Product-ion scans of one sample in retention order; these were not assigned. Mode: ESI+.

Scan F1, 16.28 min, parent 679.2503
365.138, 100 / 337.105, 43 / 366.136, 20 / 622.038, 12 / 338.112, 10 / 105.038, 7 / 213.032, 5 / 505.730, 4 / 336.893, 4 / 400.995, 4

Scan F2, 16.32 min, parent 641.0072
602.024, 100 / 641.014, 51 / 334.096, 22 / 526.902, 21 / 386.034, 21 / 428.997, 21 / 609.241, 19 / 517.782, 17 / 319.985, 17 / 227.099, 17

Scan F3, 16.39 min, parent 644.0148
644.012, 100 / 602.024, 31 / 365.126, 12 / 603.027, 9 / 499.788, 8 / 453.946, 7 / 246.917, 7 / 149.083, 7 / 143.981, 7 / 316.913, 7

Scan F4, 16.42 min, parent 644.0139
644.007, 100 / 602.020, 33 / 149.061, 14 / 269.935, 8 / 282.005, 7 / 485.680, 7 / 562.043, 6 / 500.661, 6 / 150.067, 6 / 337.121, 6

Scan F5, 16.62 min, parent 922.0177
922.015, 100 / 644.014, 6 / 623.035, 5 / 602.040, 5 / 537.727, 5 / 876.670, 4 / 479.694, 4 / 319.928, 4 / 299.189, 4 / 337.119, 4

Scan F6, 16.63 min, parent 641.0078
602.031, 100 / 337.108, 38 / 349.863, 36 / 540.169, 35 / 457.997, 31 / 286.909, 31 / 484.782, 30 / 538.802, 30 / 582.019, 30 / 519.317, 29

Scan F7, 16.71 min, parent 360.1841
105.034, 100 / 163.074, 91 / 164.079, 16 / 347.859, 6 / 298.001, 6 / 318.937, 5 / 168.868, 5 / 217.057, 5 / 340.825, 5 / 326.837, 5

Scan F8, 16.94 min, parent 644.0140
644.011, 100 / 149.061, 17 / 602.028, 7 / 185.026, 7 / 259.174, 6 / 435.227, 5 / 622.089, 5 / 639.947, 4 / 264.944, 4 / 386.842, 4

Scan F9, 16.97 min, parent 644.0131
644.011, 100 / 149.060, 25 / 602.022, 12 / 291.279, 7 / 517.959, 6 / 438.841, 5 / 512.843, 5 / 516.991, 5 / 507.794, 5 / 582.018, 5

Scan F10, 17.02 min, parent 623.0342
623.032, 100 / 540.005, 94 / 477.990, 37 / 558.017, 34 / 393.970, 25 / 475.994, 23 / 455.987, 19 / 415.973, 15 / 413.976, 14 / 541.008, 12

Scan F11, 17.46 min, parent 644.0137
644.014, 100 / 149.060, 14 / 406.990, 5 / 582.021, 5 / 401.745, 5 / 276.894, 5 / 346.932, 4 / 519.683, 4 / 484.169, 4 / 221.004, 4

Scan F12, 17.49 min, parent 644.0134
644.010, 100 / 149.061, 13 / 295.903, 6 / 310.021, 5 / 380.853, 5 / 473.210, 5 / 456.984, 4 / 629.136, 4 / 473.768, 4 / 387.937, 4

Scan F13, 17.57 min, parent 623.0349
623.031, 100 / 540.006, 97 / 477.989, 37 / 558.018, 30 / 393.971, 23 / 475.994, 20 / 455.988, 18 / 413.977, 14 / 415.974, 14 / 541.008, 9

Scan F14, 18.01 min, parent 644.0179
644.010, 100 / 149.060, 16 / 602.023, 11 / 337.107, 11 / 400.936, 7 / 554.972, 6 / 249.097, 6 / 303.160, 6 / 639.891, 6 / 419.886, 5

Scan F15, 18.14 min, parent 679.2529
365.135, 100 / 337.107, 53 / 366.136, 23 / 338.100, 6 / 308.146, 4 / 243.093, 4 / 406.039, 3 / 339.103, 3 / 375.059, 3 / 422.730, 3

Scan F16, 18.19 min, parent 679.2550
365.135, 100 / 337.104, 57 / 366.139, 32 / 338.112, 15 / 622.034, 12 / 126.003, 6 / 596.223, 4 / 169.110, 4 / 540.004, 3 / 455.979, 3

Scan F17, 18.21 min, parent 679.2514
365.136, 100 / 337.104, 41 / 366.139, 28 / 338.110, 13 / 367.138, 6 / 622.032, 4 / 467.137, 3 / 304.892, 3 / 337.056, 3 / 191.109, 3

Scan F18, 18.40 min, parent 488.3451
444.347, 100 / 445.352, 22 / 426.330, 9 / 446.346, 9 / 161.038, 7 / 327.211, 7 / 191.105, 7 / 236.119, 7 / 158.083, 6 / 163.114, 6

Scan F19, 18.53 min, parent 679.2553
365.137, 100 / 337.104, 50 / 366.135, 13 / 338.104, 13 / 367.145, 5 / 628.245, 5 / 125.067, 5 / 622.039, 4 / 319.227, 4 / 580.739, 4

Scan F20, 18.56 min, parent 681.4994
365.136, 100 / 337.103, 46 / 366.140, 33 / 338.111, 10 / 133.084, 8 / 124.081, 6 / 586.050, 6 / 622.058, 5 / 219.119, 4 / 367.135, 4

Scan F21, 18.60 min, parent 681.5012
365.137, 100 / 337.103, 53 / 366.141, 42 / 133.088, 20 / 177.112, 18 / 338.111, 17 / 622.029, 6 / 133.060, 5 / 254.268, 5 / 251.118, 5

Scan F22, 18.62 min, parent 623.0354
540.005, 100 / 623.031, 98 / 477.989, 34 / 558.017, 28 / 393.972, 21 / 475.993, 20 / 455.987, 15 / 415.973, 12 / 413.977, 11 / 331.953, 11

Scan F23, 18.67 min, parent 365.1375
365.137, 100 / 321.173, 11 / 149.024, 11 / 138.029, 8 / 163.086, 8 / 136.123, 8 / 151.026, 8 / 213.168, 8 / 135.087, 8 / 243.102, 7

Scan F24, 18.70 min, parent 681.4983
365.135, 100 / 337.102, 78 / 366.140, 34 / 133.086, 34 / 177.112, 27 / 221.137, 23 / 338.105, 18 / 385.362, 12 / 353.223, 9 / 657.358, 8

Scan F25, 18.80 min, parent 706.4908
133.086, 100 / 365.136, 53 / 177.112, 35 / 221.137, 35 / 341.346, 22 / 111.075, 21 / 199.124, 17 / 309.195, 16 / 378.204, 12 / 144.080, 12

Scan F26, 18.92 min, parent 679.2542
365.134, 100 / 337.102, 50 / 366.142, 18 / 133.087, 15 / 177.110, 13 / 338.103, 11 / 163.077, 6 / 103.051, 5 / 591.279, 5 / 365.216, 5

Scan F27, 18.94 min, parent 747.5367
133.084, 100 / 177.113, 78 / 337.103, 54 / 237.108, 41 / 179.104, 36 / 365.134, 34 / 221.139, 32 / 659.268, 30 / 338.100, 26 / 283.186, 25

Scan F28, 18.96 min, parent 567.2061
567.209, 100 / 282.277, 31 / 310.312, 26 / 477.214, 21 / 337.106, 21 / 431.203, 15 / 281.294, 10 / 251.122, 10 / 265.141, 8 / 475.195, 8

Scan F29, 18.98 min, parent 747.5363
177.111, 100 / 133.087, 90 / 337.107, 50 / 283.178, 49 / 355.139, 37 / 747.534, 36 / 341.341, 35 / 144.076, 34 / 117.091, 32 / 210.114, 28

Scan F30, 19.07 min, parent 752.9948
752.994, 100 / 133.084, 38 / 177.110, 22 / 188.103, 20 / 166.090, 19 / 283.172, 18 / 750.497, 17 / 221.136, 16 / 175.093, 12 / 117.090, 12

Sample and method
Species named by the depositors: Colostethus panamansis
Instrument: maXis
Medium: R2A broth
Extract: ethyl acetate
Setting: ventral skin
Study: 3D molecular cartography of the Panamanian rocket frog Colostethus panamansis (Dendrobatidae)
